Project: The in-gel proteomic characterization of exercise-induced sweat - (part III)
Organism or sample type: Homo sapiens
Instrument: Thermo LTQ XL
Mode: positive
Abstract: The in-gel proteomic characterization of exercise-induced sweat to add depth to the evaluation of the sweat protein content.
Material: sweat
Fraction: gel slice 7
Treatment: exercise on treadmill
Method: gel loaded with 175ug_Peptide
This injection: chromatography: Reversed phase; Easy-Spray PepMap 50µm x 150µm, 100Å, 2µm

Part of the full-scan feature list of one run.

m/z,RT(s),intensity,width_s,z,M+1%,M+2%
743.791,633,5.9e2,63,-,-,-
507.820,643,3.1e3,145,-,-,-
587.830,643,1.9e3,143,-,-,-
373.884,643,1.6e3,139,-,-,-
452.864,643,1.1e3,108,-,-,-
394.864,643,1.1e3,120,-,-,-
360.906,643,1.1e3,83,-,-,-
732.753,643,7.7e2,92,-,-,-
719.864,643,7.7e2,99,-,-,-
385.914,643,6.5e2,105,-,-,-
979.742,643,6.4e2,96,-,-,-
448.877,650,6.2e3,187,-,-,-
517.789,650,1.3e3,127,-,-,-
724.824,650,9.4e2,139,-,-,-
766.734,650,7.3e2,99,-,-,-
479.812,650,6.6e2,45,-,-,-
635.837,650,6.2e2,82,-,-,-
625.785,659,8.1e3,180,-,-,-
457.872,659,5.1e3,161,-,-,-
376.887,659,2.9e3,145,-,-,-
619.821,659,2.9e3,152,-,-,-
472.903,659,2.3e3,145,-,-,-
465.842,659,1.1e3,108,-,-,-
529.832,659,1.0e3,55,-,-,-
495.831,659,8.2e2,82,-,-,-
885.756,659,7.8e2,115,-,-,-
396.880,659,7.6e2,105,-,-,-
447.881,659,7.0e2,108,-,-,-
369.860,659,6.9e2,120,-,-,-
636.848,659,6.7e2,64,-,-,-
519.805,659,6.3e2,115,-,-,-
488.885,659,5.5e2,63,-,-,-
738.770,669,5.3e3,169,-,-,-
416.901,669,4.5e3,161,-,-,-
506.836,669,3.7e3,154,-,-,-
487.823,669,3.7e3,152,-,-,-
399.875,669,3.3e3,145,-,-,-
594.808,669,1.6e3,101,-,-,-
375.880,669,1.6e3,136,-,-,-
843.768,669,1.6e3,143,-,-,-
633.793,669,1.5e3,45,-,-,-
368.875,669,1.4e3,133,-,-,-
620.806,669,1.3e3,91,-,-,-
604.810,669,1.1e3,127,-,-,-
861.779,669,1.1e3,45,-,-,-
753.825,669,1.0e3,72,-,-,-
653.751,669,9.2e2,120,-,-,-
902.712,669,8.4e2,108,-,-,-
652.766,669,7.1e2,108,-,-,-
456.846,669,6.7e2,115,-,-,-
742.776,669,6.6e2,92,-,-,-
377.933,669,6.4e2,92,-,-,-
553.854,678,1.1e4,213,-,-,-
434.906,678,4.9e3,184,-,-,-
555.836,678,3.4e3,137,-,-,-
470.874,678,3.2e3,154,-,-,-
602.795,678,2.1e3,127,-,-,-
411.946,678,1.5e3,143,-,-,-
457.896,678,1.1e3,133,-,-,-
504.850,678,7.9e2,117,-,-,-
550.881,678,7.7e2,73,-,-,-
723.805,688,4.7e3,209,-,-,-
606.772,688,4.0e3,138,1,51,-
772.769,688,3.0e3,91,-,-,-
714.810,688,2.9e3,169,-,-,-
573.841,688,2.7e3,187,-,-,-
451.861,688,2.1e3,129,-,-,-
750.764,688,2.0e3,133,-,-,-
595.862,688,1.9e3,143,-,-,-
603.803,688,1.7e3,100,-,-,-
782.779,688,1.4e3,143,-,-,-
417.885,688,1.4e3,143,-,-,-
390.872,688,1.1e3,133,-,-,-
437.871,688,9.1e2,47,-,-,-
707.740,688,8.9e2,47,-,-,-
535.849,697,9.8e3,180,-,-,-
569.825,697,5.8e3,146,-,-,-
627.822,697,5.0e3,173,-,-,-
570.828,697,4.0e3,180,-,-,-
378.917,697,2.5e3,65,-,-,-
547.843,697,2.5e3,143,-,-,-
850.785,697,2.4e3,63,-,-,-
603.826,697,2.2e3,100,-,-,-
671.824,697,1.8e3,47,-,-,-
1010.720,697,1.6e3,47,-,-,-
585.913,697,1.5e3,136,-,-,-
683.819,697,1.4e3,47,-,-,-
433.850,697,1.3e3,136,-,-,-
723.828,697,1.2e3,73,-,-,-
706.802,706,1.2e4,178,-,-,-
557.831,706,1.1e4,108,-,-,-
709.816,706,8.0e3,141,-,-,-
665.808,706,4.0e3,163,-,-,-
496.881,706,3.6e3,64,-,-,-
742.746,706,3.3e3,65,-,-,-
421.860,706,2.9e3,91,-,-,-
464.872,706,2.9e3,169,-,-,-
350.885,706,2.3e3,99,-,-,-
362.853,706,2.2e3,46,-,-,-
907.690,706,1.8e3,82,-,-,-
373.900,715,7.2e3,106,-,-,-
515.891,715,7.1e3,133,-,-,-
713.793,715,5.2e3,54,-,-,-
615.829,715,4.9e3,72,-,-,-
581.891,715,4.0e3,165,-,-,-
595.829,715,3.1e3,36,-,-,-
517.845,715,2.8e3,81,-,-,-
461.849,715,2.5e3,46,-,-,-
436.891,715,2.2e3,46,-,-,-
881.762,724,7.7e3,171,-,-,-
763.797,724,6.4e3,103,-,-,-
693.806,724,5.2e3,67,-,-,-
700.839,724,3.9e3,63,-,-,-
360.915,724,3.7e3,73,-,-,-
468.849,724,3.3e3,55,-,-,-
730.780,724,3.2e3,36,-,-,-
707.777,724,2.2e3,55,-,-,-
734.844,733,1.1e4,92,-,-,-
598.868,733,7.8e3,87,-,-,-
700.825,733,7.7e3,144,-,-,-
724.813,733,7.5e3,142,-,-,-
801.782,733,7.0e3,63,-,-,-
442.908,733,6.8e3,76,-,-,-
716.834,733,5.3e3,58,-,-,-
687.790,733,5.2e3,63,-,-,-
862.763,733,4.6e3,87,-,-,-
796.851,733,4.4e3,45,-,-,-
793.817,733,4.3e3,52,-,-,-
617.810,733,4.2e3,45,-,-,-
664.852,733,4.1e3,44,-,-,-
561.814,733,3.2e3,52,-,-,-
589.854,733,3.1e3,45,-,-,-
698.828,742,7.3e3,89,-,-,-
661.822,742,5.7e3,61,-,-,-
891.716,742,5.6e3,67,-,-,-
692.863,742,5.4e3,75,-,-,-
568.870,742,4.7e3,75,-,-,-
408.919,742,4.6e3,67,-,-,-
546.891,742,4.4e3,87,-,-,-
717.808,742,4.1e3,49,-,-,-
678.840,742,3.9e3,49,-,-,-
816.832,742,3.4e3,58,-,-,-
917.799,751,1.0e4,109,-,-,-
852.770,751,7.1e3,61,-,-,-
1232.735,751,6.7e3,49,-,-,-
405.952,751,6.7e3,52,-,-,-
582.859,751,6.3e3,75,-,-,-
828.787,751,5.4e3,52,-,-,-
833.765,751,5.4e3,72,-,-,-
662.813,751,5.4e3,58,-,-,-
862.826,751,4.6e3,43,-,-,-
470.886,751,4.0e3,49,-,-,-
778.786,751,3.6e3,49,-,-,-
890.781,755,1.1e4,67,-,-,-
823.764,755,9.1e3,79,-,-,-
828.839,755,6.9e3,112,-,-,-
592.818,755,6.7e3,93,-,-,-
713.873,755,6.6e3,75,-,-,-
727.782,755,6.4e3,58,-,-,-
800.827,755,6.4e3,61,-,-,-
689.829,755,6.3e3,117,-,-,-
854.808,755,6.2e3,70,-,-,-
1041.741,755,5.9e3,78,-,-,-
906.751,755,4.8e3,29,-,-,-
684.838,755,4.4e3,68,-,-,-
1043.666,755,3.7e3,58,-,-,-
1108.711,764,1.1e4,74,-,-,-
674.852,764,9.3e3,94,-,-,-
660.875,764,8.8e3,105,-,-,-
552.937,764,8.2e3,52,-,-,-
614.810,764,6.2e3,94,-,-,-
1163.668,764,6.2e3,49,-,-,-
678.786,764,5.6e3,34,-,-,-
707.855,764,5.3e3,73,-,-,-
464.889,764,4.9e3,61,-,-,-
1153.714,764,4.3e3,89,1,105,-
1110.730,764,4.0e3,39,-,-,-
839.782,764,3.9e3,25,-,-,-
825.805,764,3.9e3,93,-,-,-
832.763,764,3.7e3,58,-,-,-
808.783,764,3.3e3,61,-,-,-
838.796,765,1.2e4,29,-,-,-
1244.687,765,9.9e3,55,-,-,-
985.824,765,8.6e3,76,-,-,-
846.791,765,8.3e3,84,-,-,-
454.901,765,8.1e3,109,-,-,-
982.729,765,7.8e3,43,-,-,-
816.846,765,7.1e3,47,-,-,-
756.802,765,7.1e3,97,-,-,-
680.871,765,6.9e3,69,-,-,-
856.786,765,6.7e3,47,-,-,-
956.762,765,6.6e3,51,-,-,-
720.810,765,6.6e3,118,-,-,-
421.003,765,6.6e3,102,-,-,-
600.864,765,6.4e3,75,-,-,-
578.882,765,5.8e3,84,-,-,-
1177.714,765,5.7e3,52,-,-,-
988.783,765,5.5e3,106,-,-,-
972.774,765,5.2e3,40,-,-,-
859.805,765,5.0e3,61,-,-,-
